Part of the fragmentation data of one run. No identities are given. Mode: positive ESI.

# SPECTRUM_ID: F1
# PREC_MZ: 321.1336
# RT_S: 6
mass         int
321.1361     1000
303.1597     974
275.1286     765
303.1237     755
257.1541     681
187.1119     642
275.1643     631
159.1172     564
257.1174     543
215.1070     518
229.1227     517
285.1491     516
201.1275     511
145.1016     493
243.1380     453
215.1427     449
185.1324     423
107.0856     414
$$$$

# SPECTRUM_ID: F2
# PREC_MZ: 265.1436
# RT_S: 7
mass         int
247.1329     1000
265.1456     898
219.1380     799
219.1016     617
145.1015     581
191.1064     562
205.1222     560
159.1169     550
201.1275     540
177.0909     525
119.0857     507
173.0969     483
173.1323     475
131.0856     442
175.1117     419
107.0857     402
159.0812     383
93.0701      380
$$$$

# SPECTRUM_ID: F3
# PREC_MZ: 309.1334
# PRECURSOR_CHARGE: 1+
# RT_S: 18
mass         int
291.1235     1000
309.1361     896
263.1284     683
217.1225     598
203.1063     593
245.1176     567
291.1597     481
189.0914     473
159.1171     452
119.0857     443
175.1119     425
161.0964     423
245.1536     410
231.1019     375
133.1015     371
273.1487     348
273.1125     346
145.1014     345
$$$$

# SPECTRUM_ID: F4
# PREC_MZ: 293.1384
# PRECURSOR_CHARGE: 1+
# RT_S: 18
mass         int
275.1291     1000
247.1325     943
187.1119     701
159.1172     678
229.1224     639
119.0855     636
201.1275     619
173.0962     526
161.0963     507
159.0809     470
215.1068     457
257.1170     452
191.1073     452
205.1221     450
145.1014     445
157.1014     437
173.1328     425
275.1647     413
$$$$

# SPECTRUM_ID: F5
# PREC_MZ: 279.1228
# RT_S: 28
mass         int
149.0235     1000
261.1115     419
233.1169     406
261.1484     386
215.1072     366
145.1011     334
187.1117     313
173.0962     309
219.1014     279
191.1069     273
233.1538     271
159.1172     270
205.1223     238
177.0912     225
159.0810     221
107.0855     220
131.0856     215
215.1419     203
$$$$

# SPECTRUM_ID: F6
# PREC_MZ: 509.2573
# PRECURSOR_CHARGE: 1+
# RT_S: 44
mass         int
144.0752     1000
143.0719     575
145.0786     498
211.1103     390
210.1070     293
193.0998     274
175.0892     267
131.0719     250
192.0963     197
174.0859     196
149.0825     185
212.1136     151
132.0752     143
150.0858     123
130.0685     117
194.1031     113
176.0925     109
148.0790     88
$$$$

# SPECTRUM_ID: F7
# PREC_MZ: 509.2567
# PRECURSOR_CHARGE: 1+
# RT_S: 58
mass         int
144.0753     1000
143.0719     599
145.0786     542
211.1103     457
210.1070     330
175.0893     317
193.0997     312
131.0719     285
192.0966     224
149.0827     199
174.0860     191
212.1138     160
132.0752     157
176.0922     131
142.0688     114
194.1030     113
150.0859     113
130.0686     110
$$$$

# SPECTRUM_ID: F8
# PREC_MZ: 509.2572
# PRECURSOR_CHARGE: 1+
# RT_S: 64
mass         int
144.0752     1000
143.0719     509
145.0786     500
211.1103     393
175.0893     265
193.0997     265
131.0719     242
210.1069     241
174.0859     211
192.0963     179
149.0826     175
212.1138     161
132.0751     133
130.0685     111
194.1032     110
176.0923     104
150.0859     102
148.0793     87
$$$$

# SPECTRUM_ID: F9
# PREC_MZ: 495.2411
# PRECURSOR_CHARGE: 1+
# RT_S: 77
mass         int
144.0752     1000
143.0719     587
145.0786     496
211.1102     427
210.1070     305
175.0892     300
193.0997     285
131.0719     226
174.0858     213
192.0963     200
149.0825     193
212.1136     182
132.0752     138
150.0858     128
176.0925     121
194.1030     120
130.0685     92
142.0685     83
$$$$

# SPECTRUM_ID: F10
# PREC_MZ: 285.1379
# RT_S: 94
mass         int
144.0752     1000
143.0719     692
145.0785     237
149.0825     207
131.0719     178
174.0858     150
175.0892     141
148.0789     114
193.1000     114
192.0961     106
130.0684     82
150.0857     81
102.0736     70
100.0580     59
132.0750     56
267.1347     55
87.0545      45
268.1164     40
$$$$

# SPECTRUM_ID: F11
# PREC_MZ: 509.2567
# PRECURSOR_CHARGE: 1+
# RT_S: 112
mass         int
144.0752     1000
143.0719     550
145.0785     481
211.1103     447
210.1069     325
193.0997     289
175.0891     261
131.0719     249
149.0824     211
192.0964     206
174.0858     198
212.1138     179
132.0750     159
150.0860     139
194.1029     130
176.0924     112
130.0686     106
148.0788     88
$$$$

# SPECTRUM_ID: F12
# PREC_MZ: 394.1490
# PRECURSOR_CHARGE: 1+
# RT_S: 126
mass         int
258.0932     1000
259.0965     884
394.1499     444
257.0898     301
260.0999     242
167.0946     102
240.0825     99
241.0859     85
376.1480     64
377.1324     62
212.0875     59
140.0757     58
168.0973     55
139.0716     54
197.0679     49
166.0911     48
376.1079     48
194.0769     46
$$$$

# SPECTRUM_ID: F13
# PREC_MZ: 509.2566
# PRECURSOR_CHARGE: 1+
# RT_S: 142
mass         int
144.0752     1000
143.0719     540
145.0786     485
211.1103     397
193.0997     282
175.0892     271
210.1070     269
131.0718     237
174.0859     204
192.0963     197
149.0825     197
212.1136     153
132.0752     149
150.0858     132
194.1031     111
130.0685     108
176.0925     100
142.0686     81
$$$$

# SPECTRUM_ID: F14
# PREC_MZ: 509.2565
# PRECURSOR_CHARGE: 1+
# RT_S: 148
mass         int
144.0752     1000
143.0719     569
145.0785     490
211.1103     404
210.1069     297
193.0997     292
175.0891     279
131.0718     239
192.0962     202
174.0858     194
149.0824     191
212.1136     158
132.0751     147
150.0858     134
194.1031     112
176.0925     105
130.0685     104
142.0686     85
$$$$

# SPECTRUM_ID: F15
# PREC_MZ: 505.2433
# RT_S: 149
mass         int
142.0686     1000
143.0719     996
141.0651     497
209.1037     445
144.0752     408
173.0825     336
210.1070     333
191.0930     307
208.1002     281
130.0685     265
192.0963     230
148.0790     224
174.0859     214
172.0791     210
129.0651     188
190.0898     172
131.0718     147
147.0756     138
$$$$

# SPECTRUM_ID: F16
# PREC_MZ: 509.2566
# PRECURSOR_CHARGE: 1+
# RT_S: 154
mass         int
144.0751     1000
143.0718     546
145.0784     478
211.1101     386
175.0891     279
193.0996     274
210.1068     273
131.0717     244
174.0857     201
192.0962     197
149.0823     191
212.1134     157
132.0751     155
150.0857     119
194.1029     109
176.0923     106
130.0684     105
142.0685     89
$$$$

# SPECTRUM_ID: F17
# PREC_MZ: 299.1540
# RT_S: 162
mass         int
144.0752     1000
143.0719     738
149.0825     223
145.0785     218
131.0718     195
174.0858     150
175.0891     131
192.0963     106
148.0790     105
193.0999     98
130.0685     96
150.0856     70
132.0752     68
102.0736     67
100.0579     63
299.1574     56
87.0442      38
87.0546      38
$$$$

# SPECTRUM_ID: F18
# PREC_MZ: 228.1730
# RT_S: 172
mass         int
100.1121     1000
101.1154     917
210.1682     520
83.0857      43
84.0890      39
140.0903     14
117.1387     13
118.1420     12
$$$$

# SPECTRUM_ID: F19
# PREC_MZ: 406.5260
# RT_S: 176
mass         int
353.1246     1000
389.1332     924
180.1019     894
325.0927     819
335.1141     795
127.0390     748
307.1187     734
371.1349     709
325.1284     676
199.1088     673
388.1458     606
353.0868     573
123.0798     555
289.1086     548
109.0651     505
307.0826     500
227.1753     464
249.1341     443
$$$$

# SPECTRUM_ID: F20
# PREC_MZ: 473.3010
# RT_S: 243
mass         int
401.2583     1000
419.2688     759
383.2479     443
86.0868      382
101.1058     350
100.1025     252
327.1664     245
85.0835      223
99.0901      221
438.1458     219
87.0902      214
128.1248     208
129.1281     204
116.1249     197
144.1470     186
115.1215     180
114.1092     177
420.1320     177
$$$$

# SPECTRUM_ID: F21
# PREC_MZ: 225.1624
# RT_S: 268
mass         int
161.1269     1000
162.1302     442
101.0783     202
208.1356     194
102.0816     121
118.1129     99
100.1023     77
100.0749     73
117.1095     53
119.0890     41
99.0990      41
148.0871     37
119.1162     35
98.0965      33
225.1635     29
120.0922     26
101.1056     26
147.0830     23
$$$$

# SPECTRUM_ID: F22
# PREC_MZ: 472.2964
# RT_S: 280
mass         int
455.3496     1000
437.3392     248
100.1121     105
210.1678     88
209.1650     75
211.1516     74
210.1485     58
101.1154     48
212.1549     47
338.2342     43
211.1708     40
227.1951     30
454.3470     28
226.1917     27
287.2683     27
403.2463     26
337.2295     26
385.2353     25
$$$$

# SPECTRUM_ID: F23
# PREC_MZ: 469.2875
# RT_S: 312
mass         int
284.2585     1000
382.2259     859
400.2365     793
99.0990      754
85.0835      691
302.2691     681
285.2618     643
84.0801      625
100.1024     600
183.1751     599
383.2294     586
114.1180     527
141.1370     518
401.2398     509
182.1723     486
126.1180     464
156.1562     462
98.0956      447
$$$$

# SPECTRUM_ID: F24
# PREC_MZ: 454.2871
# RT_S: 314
mass         int
419.1709     1000
401.1600     725
287.2685     586
373.1653     548
437.1914     495
355.1544     489
100.1024     450
305.2790     432
86.0868      426
85.0835      415
403.2469     412
185.1817     407
101.1058     377
128.1247     366
115.1213     360
385.2358     347
313.1454     330
157.1597     326
$$$$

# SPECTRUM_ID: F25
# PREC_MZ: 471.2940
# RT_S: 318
mass         int
286.2650     1000
384.2327     872
402.2432     851
304.2758     735
100.1024     702
85.0835      662
184.1787     542
86.0868      536
101.1058     448
99.0990      437
142.1406     429
114.1180     426
157.1596     421
127.1214     413
287.2684     404
115.1214     398
183.1757     392
311.1439     372
$$$$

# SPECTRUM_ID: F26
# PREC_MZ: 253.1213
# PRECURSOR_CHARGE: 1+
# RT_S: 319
mass         int
253.1213     1000
225.1071     148
180.1138     124
181.1171     57
226.1104     33
209.1122     27
207.0967     22
227.1228     14
235.1319     10
101.0597     8
182.1311     8
217.1230     7
102.0632     6
189.1273     6
133.1012     6
175.1116     6
115.1214     6
107.0857     6
$$$$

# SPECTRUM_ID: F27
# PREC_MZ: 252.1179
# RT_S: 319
mass         int
252.1180     1000
224.1037     128
101.0597     120
179.1105     91
180.1138     69
225.1071     43
208.1088     20
206.0933     17
226.1195     12
209.1120     7
115.1212     6
207.0965     6
145.0861     6
181.1165     6
182.1297     5
114.1178     5
234.1495     5
$$$$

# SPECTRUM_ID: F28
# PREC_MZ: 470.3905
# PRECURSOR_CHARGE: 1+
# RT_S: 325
mass         int
129.1281     1000
114.1091     841
86.0868      833
128.1248     760
99.0900      684
101.1057     680
348.3115     656
87.0901      633
142.1314     618
113.1057     570
127.1123     537
141.1281     536
144.1470     524
85.0834      501
275.2321     482
156.1470     480
398.3482     478
143.1439     475
$$$$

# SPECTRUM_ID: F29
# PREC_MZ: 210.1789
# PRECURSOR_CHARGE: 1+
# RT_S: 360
mass         int
142.1315     1000
160.1421     680
116.1247     428
114.1091     239
112.0934     186
86.0868      181
131.1438     178
97.0744      127
87.0901      127
88.0661      114
99.0901      111
87.0627      108
117.1281     106
134.1079     63
115.1125     56
98.0778      55
100.0934     49
135.1110     48
$$$$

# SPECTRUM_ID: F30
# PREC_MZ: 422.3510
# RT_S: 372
mass         int
256.2546     1000
368.3195     900
350.3086     832
332.2981     768
100.1023     747
318.2824     729
86.0868      725
183.1661     719
257.2578     673
101.1058     642
85.0834      637
182.1635     623
300.2720     585
387.1812     543
128.1248     531
115.1213     526
140.1249     506
141.1281     499
$$$$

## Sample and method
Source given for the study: environmental samples
Instrument: Q Exactive
Study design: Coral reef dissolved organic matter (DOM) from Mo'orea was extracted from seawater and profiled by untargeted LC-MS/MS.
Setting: coral reef, Mo'orea
Material: seawater DOM (PPL extract)
Method: Q Exactive LC-MS/MS, PPL extract
Dataset: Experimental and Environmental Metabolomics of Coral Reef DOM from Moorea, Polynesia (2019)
